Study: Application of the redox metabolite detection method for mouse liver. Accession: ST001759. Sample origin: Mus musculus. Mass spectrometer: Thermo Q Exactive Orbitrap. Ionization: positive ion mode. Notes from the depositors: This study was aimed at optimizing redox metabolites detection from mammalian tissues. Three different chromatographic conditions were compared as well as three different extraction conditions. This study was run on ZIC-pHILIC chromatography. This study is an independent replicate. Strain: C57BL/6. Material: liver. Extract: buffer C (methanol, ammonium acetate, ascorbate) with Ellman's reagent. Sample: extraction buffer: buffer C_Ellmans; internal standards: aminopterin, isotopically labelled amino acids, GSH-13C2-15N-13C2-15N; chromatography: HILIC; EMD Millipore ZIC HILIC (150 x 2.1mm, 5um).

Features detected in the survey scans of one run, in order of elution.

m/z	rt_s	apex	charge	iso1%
256.263	686	3.1e4	-	-
243.074	686	2.9e4	-	-
169.086	686	2.8e4	-	-
168.138	686	2.7e4	-	-
104.102	686	2.6e4	-	-
125.038	686	2.5e4	-	-
240.096	686	2.4e4	-	-
361.366	686	2.2e4	-	-
192.050	688	1.0e5	-	-
689.211	688	9.8e4	-	-
217.950	688	6.7e4	-	-
270.064	688	6.4e4	-	-
684.255	688	5.7e4	-	-
604.043	688	3.6e4	-	-
173.165	688	3.6e4	-	-
526.432	688	3.5e4	-	-
186.912	688	3.4e4	-	-
322.295	688	3.4e4	-	-
138.091	688	3.3e4	-	-
261.121	688	2.9e4	-	-
173.154	688	2.7e4	-	-
217.107	688	2.7e4	-	-
139.075	688	2.6e4	-	-
101.060	688	2.4e4	-	-
164.930	690	1.3e5	-	-
311.102	690	7.0e4	-	-
645.131	690	4.3e4	-	-
250.051	690	4.1e4	-	-
239.932	690	3.5e4	-	-
232.170	690	3.0e4	-	-
493.350	690	2.9e4	-	-
249.072	690	2.5e4	-	-
128.954	693	2.3e5	-	-
250.188	693	4.8e4	-	-
148.025	693	3.4e4	-	-
251.047	693	3.4e4	-	-
225.196	693	3.2e4	-	-
168.123	693	3.2e4	-	-
374.063	693	3.2e4	-	-
125.096	693	3.0e4	-	-
155.118	693	2.9e4	-	-
292.114	693	2.9e4	-	-
262.139	695	4.6e4	-	-
162.929	695	2.8e4	-	-
211.169	695	2.6e4	-	-
290.146	697	4.4e4	-	-
136.950	697	4.1e4	-	-
172.097	697	3.8e4	-	-
240.142	697	3.2e4	-	-
424.363	697	2.9e4	-	-
300.891	697	2.5e4	-	-
280.105	697	2.2e4	-	-
220.925	699	7.1e4	-	-
156.949	699	4.7e4	-	-
202.922	699	4.6e4	-	-
82.014	699	3.2e4	-	-
84.044	699	2.9e4	-	-
180.045	699	2.7e4	-	-
166.086	699	2.5e4	-	-
198.001	699	2.4e4	-	-
122.071	701	7.1e4	-	-
169.122	701	3.8e4	-	-
236.113	701	3.2e4	-	-
304.300	701	3.0e4	-	-
488.301	701	3.0e4	-	-
261.121	701	2.8e4	-	-
135.081	701	2.6e4	-	-
186.185	701	2.4e4	-	-
185.154	701	2.4e4	-	-
175.144	704	1.5e5	-	-
364.121	704	7.5e4	-	-
294.227	704	4.0e4	-	-
144.048	704	3.0e4	-	-
590.090	704	2.6e4	-	-
449.366	704	2.5e4	-	-
72.081	704	2.4e4	-	-
115.075	704	2.2e4	-	-
162.113	706	2.5e5	-	-
348.070	706	2.4e5	-	-
323.145	706	2.2e5	-	-
242.642	706	2.0e5	2	24
180.087	706	2.0e5	-	-
319.150	706	1.9e5	-	-
204.123	706	1.7e5	-	-
298.097	706	1.7e5	1	17
132.077	706	1.5e5	-	-
266.123	706	1.4e5	-	-
252.108	706	1.3e5	-	-
291.118	706	1.2e5	-	-
173.092	706	1.2e5	-	-
310.113	706	1.2e5	-	-
245.113	706	1.1e5	-	-
234.097	706	1.1e5	-	-
288.075	706	9.4e4	-	-
414.006	706	9.3e4	-	-
230.096	706	8.1e4	-	-
146.081	706	7.8e4	-	-
126.022	706	7.1e4	-	-
165.087	706	6.7e4	-	-
270.064	706	6.7e4	-	-
